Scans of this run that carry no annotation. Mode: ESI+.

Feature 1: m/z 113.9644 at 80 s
+++ [over 30%]:
113.964 97.969
++ [5 to 30%]:
84.960 86.098 106.991

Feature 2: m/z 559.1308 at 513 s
+++ [over 30%]:
559.130
++ [5 to 30%]:
184.887 242.847 80.949

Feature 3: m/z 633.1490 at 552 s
+++ [over 30%]:
633.147
+ [up to 5%]:
226.952 357.069

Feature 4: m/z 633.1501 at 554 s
+++ [over 30%]:
633.151
++ [5 to 30%]:
184.889
+ [up to 5%]:
226.879 357.063

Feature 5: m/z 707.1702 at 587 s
+++ [over 30%]:
707.168 184.073
++ [5 to 30%]:
313.272 184.889
+ [up to 5%]:
216.921

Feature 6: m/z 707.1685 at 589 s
+++ [over 30%]:
707.167 184.073
++ [5 to 30%]:
200.950
+ [up to 5%]:
185.077 242.844 218.920 355.065 284.813

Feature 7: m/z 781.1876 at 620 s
+++ [over 30%]:
781.187 184.073
++ [5 to 30%]:
389.304 226.952 216.922 386.279 392.292 387.287
+ [up to 5%]:
357.063 355.074 390.305 146.982 80.949 388.299 307.300 385.269 218.919 639.565 206.896 294.316

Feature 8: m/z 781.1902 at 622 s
+++ [over 30%]:
781.188 184.074
++ [5 to 30%]:
389.304 216.921 226.953 390.303 392.293
+ [up to 5%]:
357.063 158.963 385.277 387.287 356.071 361.024 109.101 218.919 285.017 146.982 342.775 359.025

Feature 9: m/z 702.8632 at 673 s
+++ [over 30%]:
226.951
++ [5 to 30%]:
158.963 362.927 90.977 216.919 430.913
+ [up to 5%]:
162.051 294.939 176.065 227.951

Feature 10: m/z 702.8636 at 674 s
+++ [over 30%]:
226.952 158.965
++ [5 to 30%]:
362.928 90.976 216.924 430.912
+ [up to 5%]:
294.941 699.586 298.019 162.051

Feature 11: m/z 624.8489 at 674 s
+++ [over 30%]:
622.028
++ [5 to 30%]:
623.033 226.952 540.007 158.964 216.923
+ [up to 5%]:
477.989 90.977 218.920 558.013

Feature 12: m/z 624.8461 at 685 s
+++ [over 30%]:
622.030
++ [5 to 30%]:
226.952 623.032 216.923 158.963 540.006 477.988
+ [up to 5%]:
558.017 218.921 393.971 413.973 90.977 352.900

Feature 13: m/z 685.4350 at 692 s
+++ [over 30%]:
685.436
++ [5 to 30%]:
226.952 216.925 158.965
+ [up to 5%]:
175.033 223.094

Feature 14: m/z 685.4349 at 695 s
+++ [over 30%]:
685.435
+ [up to 5%]:
226.950 158.965 216.924 90.978 162.050 107.967

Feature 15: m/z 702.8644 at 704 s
+++ [over 30%]:
226.952 158.965
++ [5 to 30%]:
362.928 294.938 90.977 430.912 227.955

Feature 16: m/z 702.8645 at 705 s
+++ [over 30%]:
226.952 158.964
++ [5 to 30%]:
362.928 90.977 294.937
+ [up to 5%]:
227.953

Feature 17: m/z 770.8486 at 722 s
+++ [over 30%]:
226.951
++ [5 to 30%]:
362.925 158.964 294.938 430.914 90.977
+ [up to 5%]:
227.954

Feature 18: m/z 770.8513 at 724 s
+++ [over 30%]:
226.952
++ [5 to 30%]:
362.925 158.964 430.912 227.956 90.978
+ [up to 5%]:
294.941

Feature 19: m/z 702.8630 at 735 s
+++ [over 30%]:
226.950
++ [5 to 30%]:
158.964 362.925 90.977 294.938
+ [up to 5%]:
430.907

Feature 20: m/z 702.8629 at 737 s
+++ [over 30%]:
226.951
++ [5 to 30%]:
158.964 362.923 294.938 90.978 430.916
+ [up to 5%]:
227.954

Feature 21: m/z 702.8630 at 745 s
+++ [over 30%]:
226.951
++ [5 to 30%]:
158.964 362.926 430.914 90.978 294.938
+ [up to 5%]:
227.954

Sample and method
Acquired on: maXis
Run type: blank
Study: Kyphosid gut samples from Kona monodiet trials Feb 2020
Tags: fish, seaweed, digestion, metabolomics
